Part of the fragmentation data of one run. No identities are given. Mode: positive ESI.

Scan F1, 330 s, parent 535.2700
121.070 : 53; 175.114 : 59; 237.105 : 100; 250.074 : 54; 276.146 : 56; 280.159 : 56; 289.127 : 51; 299.167 : 51; 320.153 : 58; 373.199 : 98; 454.195 : 86; 477.240 : 56; 491.864 : 95; 493.234 : 53

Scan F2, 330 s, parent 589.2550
215.134 : 87; 215.147 : 100; 249.126 : 54; 290.185 : 39; 311.181 : 45; 316.202 : 33; 341.157 : 39; 389.195 : 34; 401.176 : 58; 424.250 : 41; 508.213 : 82; 517.835 : 35; 543.245 : 71; 573.155 : 39

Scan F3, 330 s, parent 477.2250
123.095 : 46; 126.073 : 53; 233.130 : 51; 249.118 : 59; 285.142 : 74; 288.174 : 67; 305.135 : 47; 307.238 : 77; 391.116 : 49; 411.230 : 57; 443.796 : 93; 459.233 : 100; 459.271 : 65; 470.277 : 46

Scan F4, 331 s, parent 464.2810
112.116 : 52; 120.087 : 32; 145.068 : 42; 164.114 : 32; 204.090 : 39; 243.177 : 35; 259.164 : 31; 282.702 : 43; 288.078 : 100; 299.138 : 31; 317.152 : 36; 329.120 : 33; 334.123 : 37; 336.262 : 39

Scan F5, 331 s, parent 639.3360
109.105 : 42; 118.087 : 71; 155.103 : 51; 174.039 : 58; 207.067 : 47; 232.156 : 100; 277.147 : 47; 444.660 : 64; 502.752 : 96; 503.248 : 66; 515.732 : 54; 530.279 : 46; 590.358 : 47; 617.849 : 59

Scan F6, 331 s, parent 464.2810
132.060 : 59; 149.024 : 68; 150.072 : 56; 176.073 : 48; 221.125 : 49; 233.059 : 68; 248.044 : 52; 264.234 : 48; 299.180 : 65; 306.222 : 54; 312.083 : 54; 336.118 : 57; 337.265 : 100; 373.329 : 73

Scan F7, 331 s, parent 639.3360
155.113 : 40; 324.148 : 31; 358.204 : 28; 368.138 : 23; 415.209 : 29; 465.156 : 29; 484.116 : 23; 493.723 : 100; 533.591 : 41; 545.413 : 36; 547.757 : 57; 560.342 : 26; 596.337 : 37; 600.005 : 42

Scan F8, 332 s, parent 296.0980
148.076 : 68; 148.086 : 12; 150.088 : 11; 150.095 : 19; 160.084 : 30; 176.070 : 83; 178.089 : 12; 233.081 : 11; 236.110 : 18; 237.099 : 16; 262.100 : 13; 278.119 : 100; 279.097 : 15; 279.117 : 17

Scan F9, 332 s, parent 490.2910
111.080 : 13; 129.090 : 10; 163.146 : 9; 184.079 : 7; 217.122 : 8; 219.139 : 20; 272.110 : 10; 327.083 : 10; 329.217 : 18; 347.222 : 100; 347.241 : 13; 348.229 : 9; 367.158 : 14; 409.179 : 11

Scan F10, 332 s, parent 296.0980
107.055 : 26; 147.046 : 25; 148.073 : 81; 148.083 : 75; 150.093 : 62; 176.073 : 100; 202.086 : 39; 213.092 : 34; 236.112 : 29; 261.089 : 31; 262.098 : 28; 278.112 : 34; 278.134 : 30; 279.107 : 30

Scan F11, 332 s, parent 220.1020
81.073 : 12; 93.073 : 13; 96.968 : 8; 106.078 : 8; 107.092 : 8; 119.083 : 9; 121.029 : 100; 131.092 : 7; 138.966 : 10; 139.127 : 8; 143.088 : 7; 146.109 : 7; 175.813 : 7; 203.096 : 10

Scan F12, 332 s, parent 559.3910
156.108 : 4; 171.077 : 3; 280.109 : 4; 291.207 : 100; 292.209 : 22; 330.178 : 3; 337.254 : 2; 339.085 : 2; 372.225 : 3; 392.686 : 4; 443.182 : 3; 479.119 : 4; 516.101 : 3; 519.357 : 3

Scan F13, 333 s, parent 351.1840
136.055 : 19; 192.182 : 22; 239.188 : 20; 249.107 : 25; 279.079 : 18; 287.040 : 26; 288.092 : 36; 293.146 : 30; 293.167 : 23; 293.188 : 18; 333.203 : 100; 333.224 : 31; 334.189 : 27; 334.209 : 37

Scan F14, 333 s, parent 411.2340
107.052 : 5; 114.101 : 9; 193.075 : 15; 201.098 : 6; 272.218 : 5; 283.170 : 7; 283.183 : 16; 284.185 : 5; 311.177 : 100; 312.175 : 13; 329.187 : 90; 330.201 : 7; 340.209 : 6; 411.230 : 14

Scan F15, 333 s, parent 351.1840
109.052 : 39; 113.104 : 39; 131.052 : 74; 149.122 : 35; 157.099 : 35; 252.917 : 47; 263.200 : 47; 265.056 : 49; 278.137 : 43; 284.188 : 39; 307.183 : 49; 314.194 : 56; 316.242 : 42; 333.204 : 100

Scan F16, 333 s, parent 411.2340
161.118 : 3; 217.208 : 3; 255.108 : 3; 283.183 : 12; 283.199 : 5; 311.179 : 100; 312.178 : 19; 312.195 : 3; 329.154 : 3; 329.189 : 62; 330.199 : 3; 331.208 : 6; 393.250 : 4; 411.230 : 5

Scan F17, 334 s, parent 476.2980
83.091 : 27; 112.110 : 68; 112.116 : 100; 136.067 : 50; 207.111 : 22; 283.181 : 26; 332.221 : 19; 377.111 : 23; 419.202 : 15; 433.235 : 21; 445.216 : 18; 458.310 : 17; 470.131 : 15; 476.302 : 40

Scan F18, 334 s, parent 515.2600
203.046 : 22; 210.153 : 17; 235.120 : 19; 266.108 : 17; 322.145 : 18; 323.098 : 17; 329.166 : 21; 335.201 : 26; 335.218 : 100; 337.233 : 29; 353.235 : 38; 365.207 : 26; 387.779 : 17; 497.275 : 28

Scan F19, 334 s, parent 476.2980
112.112 : 94; 117.141 : 38; 133.091 : 43; 152.060 : 30; 162.117 : 35; 296.097 : 38; 333.068 : 25; 419.210 : 100; 432.252 : 70; 439.234 : 30; 441.209 : 46; 441.249 : 25; 459.231 : 33; 468.884 : 28

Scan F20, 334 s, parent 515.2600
89.062 : 39; 104.104 : 24; 201.040 : 60; 201.080 : 38; 203.056 : 66; 309.264 : 30; 335.229 : 50; 336.223 : 34; 337.238 : 100; 353.240 : 43; 355.344 : 31; 480.273 : 24; 497.274 : 27; 498.247 : 36

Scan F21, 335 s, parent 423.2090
111.035 : 66; 130.073 : 43; 158.121 : 39; 211.112 : 45; 212.091 : 44; 221.164 : 62; 225.105 : 52; 229.096 : 54; 266.121 : 39; 290.149 : 39; 295.130 : 53; 307.151 : 44; 337.052 : 49; 405.232 : 100

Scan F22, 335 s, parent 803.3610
431.164 : 3; 529.720 : 3; 543.908 : 2; 591.358 : 2; 633.374 : 2; 641.213 : 2; 679.210 : 3; 685.996 : 3; 687.334 : 3; 691.310 : 3; 714.575 : 3; 781.547 : 4; 799.965 : 3; 803.366 : 100

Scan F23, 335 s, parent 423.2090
107.089 : 33; 126.130 : 35; 163.077 : 31; 185.080 : 37; 198.154 : 31; 224.191 : 32; 301.681 : 43; 307.119 : 59; 360.687 : 70; 365.181 : 44; 371.219 : 100; 378.169 : 40; 406.207 : 62; 420.664 : 53

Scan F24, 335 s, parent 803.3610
227.182 : 7; 305.147 : 6; 397.187 : 3; 399.688 : 3; 416.160 : 6; 565.287 : 4; 591.946 : 5; 594.173 : 4; 639.076 : 3; 751.418 : 3; 772.885 : 3; 785.458 : 9; 798.736 : 4; 803.370 : 100

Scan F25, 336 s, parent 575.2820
100.122 : 20; 130.079 : 16; 228.161 : 16; 358.190 : 16; 364.230 : 16; 389.277 : 16; 394.304 : 24; 475.747 : 16; 480.265 : 16; 535.310 : 16; 553.183 : 16; 557.307 : 17; 567.832 : 19; 575.280 : 100

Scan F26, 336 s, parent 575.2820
196.117 : 25; 268.128 : 46; 293.113 : 25; 321.224 : 24; 333.681 : 24; 388.246 : 38; 412.269 : 24; 443.219 : 45; 443.806 : 26; 494.157 : 31; 508.269 : 57; 535.287 : 46; 546.292 : 26; 575.279 : 100

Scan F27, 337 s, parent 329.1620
107.049 : 23; 121.104 : 22; 135.120 : 21; 138.099 : 26; 142.083 : 21; 149.132 : 20; 159.120 : 27; 173.110 : 33; 201.093 : 92; 209.091 : 23; 215.019 : 20; 229.109 : 100; 247.132 : 24; 250.093 : 24

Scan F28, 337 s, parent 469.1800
93.070 : 65; 112.108 : 48; 112.114 : 51; 114.089 : 58; 114.095 : 100; 122.072 : 46; 133.046 : 59; 243.143 : 61; 244.076 : 69; 291.150 : 66; 326.288 : 48; 357.707 : 75; 397.220 : 100; 451.323 : 84

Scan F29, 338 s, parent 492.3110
143.088 : 48; 174.094 : 54; 257.088 : 54; 286.216 : 45; 293.170 : 77; 303.121 : 50; 318.209 : 48; 329.174 : 43; 332.091 : 81; 344.065 : 100; 365.176 : 90; 394.075 : 58; 394.190 : 54; 474.256 : 64

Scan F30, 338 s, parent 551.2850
100.080 : 40; 185.094 : 39; 207.080 : 59; 223.152 : 47; 301.207 : 45; 321.075 : 37; 341.071 : 36; 367.266 : 33; 391.140 : 36; 420.234 : 40; 463.215 : 46; 499.857 : 100; 510.202 : 43; 511.323 : 34

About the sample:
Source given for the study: cover crops
Preparation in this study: Root exudates analyzed by UPLC coupled to Xevo G2-XS Q-TOF mass spectrometer in fast DDA mode.
Material: root exudate
Title: CoverCrop RootExudates LCMS/MS DDA
Keywords: cover crops
MassIVE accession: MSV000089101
